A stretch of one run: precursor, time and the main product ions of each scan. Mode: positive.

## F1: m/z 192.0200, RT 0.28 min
62.9820 [82]
74.0601 [7]
133.0649 [14]
146.0184 [5]
147.0026 [13]
148.9644 [10]
173.0291 [8]
174.0137 [85]
174.9975 [57]
192.0239 [100]

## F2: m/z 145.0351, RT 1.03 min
84.9597 [7]
97.0075 [11]
98.0599 [4]
118.0650 [26]
121.9661 [8]
122.0191 [100]

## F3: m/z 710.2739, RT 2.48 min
50.9198 [5]
54.9105 [7]
58.9583 [6]
67.9848 [7]
68.0955 [6]
89.1008 [7]
95.1258 [6]
110.0711 [40]
136.0874 [11]
149.0365 [9]
210.1268 [10]
223.2006 [8]
225.0979 [12]
236.0671 [15]
239.9687 [9]
253.0931 [100]
254.0959 [14]
302.8700 [8]
325.1859 [9]
352.1629 [15]
445.5464 [8]
647.9235 [8]

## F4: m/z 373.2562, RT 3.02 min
70.0655 [9]
72.0810 [9]
74.8953 [6]
84.0812 [8]
86.0966 [13]
129.1024 [13]
270.2981 [6]
313.0660 [6]
362.3168 [7]
373.2559 [100]

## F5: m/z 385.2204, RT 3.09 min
58.9001 [5]
70.0651 [6]
72.0808 [8]
86.0963 [22]
385.2203 [100]

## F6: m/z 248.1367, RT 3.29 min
62.9402 [2]
65.9710 [2]
70.0654 [11]
70.8784 [2]
146.9738 [2]
178.0586 [25]
241.1375 [2]
248.1367 [100]

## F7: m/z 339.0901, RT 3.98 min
87.9769 [11]
90.9765 [100]
271.1022 [57]
272.1054 [4]
293.0837 [8]
311.0939 [11]

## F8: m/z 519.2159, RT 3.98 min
62.9821 [9]
87.9769 [65]
127.9692 [5]
152.9645 [23]
271.1023 [65]
272.1057 [4]
293.0841 [91]
294.0874 [5]
311.0944 [100]
312.0956 [6]

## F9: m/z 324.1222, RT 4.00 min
213.0184 [4]
231.0286 [17]
249.0386 [11]
301.1060 [38]
319.1171 [100]
320.1206 [7]

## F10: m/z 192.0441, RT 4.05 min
56.9652 [19]
83.9757 [6]
169.0284 [40]
187.0389 [100]

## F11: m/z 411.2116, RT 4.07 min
62.9821 [52]
411.2115 [100]

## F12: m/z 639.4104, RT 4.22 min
214.1110 [9]
232.1218 [51]
250.1326 [20]
257.1169 [6]
275.1274 [27]
293.1372 [5]
353.2466 [15]
371.2579 [100]
372.2617 [12]
389.2685 [26]
396.2517 [6]
414.2630 [12]
439.2590 [22]
457.2680 [5]

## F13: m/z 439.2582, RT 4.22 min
214.1109 [11]
232.1219 [83]
233.1248 [4]
250.1323 [37]
257.1168 [8]
275.1273 [36]
293.1375 [9]
353.2468 [14]
371.2579 [100]
372.2614 [11]
389.2684 [25]
414.2633 [5]
439.2630 [4]

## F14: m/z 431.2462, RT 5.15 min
80.9488 [10]
80.9541 [8]
179.8503 [12]
413.2355 [16]
431.2443 [100]

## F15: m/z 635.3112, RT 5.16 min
64.9289 [5]
85.0592 [6]
224.0593 [17]
349.1423 [100]
363.4375 [7]
367.1538 [14]
385.1455 [9]
481.6598 [10]

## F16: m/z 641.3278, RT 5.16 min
80.0173 [5]
109.9811 [6]
200.9372 [5]
212.0664 [13]
224.0657 [100]
251.8502 [5]
269.1040 [6]
279.9851 [6]
315.1694 [21]
337.1511 [58]
349.1504 [7]
520.9540 [7]
578.8764 [6]

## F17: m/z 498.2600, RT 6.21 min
62.9821 [6]
68.0687 [5]
104.1068 [5]
124.9376 [22]
167.9795 [55]
184.0735 [9]
198.9745 [20]
252.8245 [6]
285.7643 [5]
296.1476 [5]
303.0318 [5]
407.1924 [8]
437.2033 [100]
438.2043 [8]
454.9620 [6]
498.2531 [46]

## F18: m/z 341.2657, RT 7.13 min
55.9713 [6]
57.0704 [8]
71.0861 [9]
86.0601 [12]
299.3542 [7]
341.2657 [100]

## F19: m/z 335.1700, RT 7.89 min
54.0462 [3]
72.9373 [7]
90.9480 [4]
138.0763 [4]
145.1020 [5]
166.9665 [4]
237.0571 [5]
258.7076 [5]
333.1491 [32]
335.1659 [100]

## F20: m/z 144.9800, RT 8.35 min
62.9294 [20]
103.9554 [13]
121.9659 [100]

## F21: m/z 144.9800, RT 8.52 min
62.9294 [18]
103.9554 [13]
121.9660 [100]

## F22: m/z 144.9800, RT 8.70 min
62.9293 [19]
103.9554 [13]
121.9659 [100]

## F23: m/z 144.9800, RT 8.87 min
62.9293 [20]
103.9554 [14]
121.9659 [100]

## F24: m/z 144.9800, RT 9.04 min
62.9294 [18]
103.9554 [13]
121.9660 [100]

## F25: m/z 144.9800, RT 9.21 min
62.9293 [20]
103.9554 [12]
121.9659 [100]

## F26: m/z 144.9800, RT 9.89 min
62.9294 [18]
103.9555 [13]
121.9660 [100]

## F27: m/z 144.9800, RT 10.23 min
62.9294 [18]
103.9554 [13]
121.9659 [100]

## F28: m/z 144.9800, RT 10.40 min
62.9294 [20]
103.9554 [12]
121.9660 [100]

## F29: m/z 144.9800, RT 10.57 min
62.9294 [21]
103.9554 [13]
121.9660 [100]

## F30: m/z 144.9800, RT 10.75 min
62.9294 [19]
103.9554 [12]
121.9660 [100]

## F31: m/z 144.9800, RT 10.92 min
62.9294 [21]
103.9554 [12]
121.9660 [100]

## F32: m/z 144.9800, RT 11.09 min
62.9294 [20]
103.9554 [12]
121.9660 [100]

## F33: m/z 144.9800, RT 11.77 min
62.9294 [21]
103.9554 [26]
121.9660 [100]

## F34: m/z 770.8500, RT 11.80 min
90.9765 [47]
158.9640 [63]
226.9514 [100]
362.9257 [12]

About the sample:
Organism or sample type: Rattus
Acquired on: Q Exactive
Preparation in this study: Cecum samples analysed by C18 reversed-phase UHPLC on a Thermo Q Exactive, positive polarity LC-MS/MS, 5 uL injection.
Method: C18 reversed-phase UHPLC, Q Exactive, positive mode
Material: cecum
Title: SEED - Rat Cecum
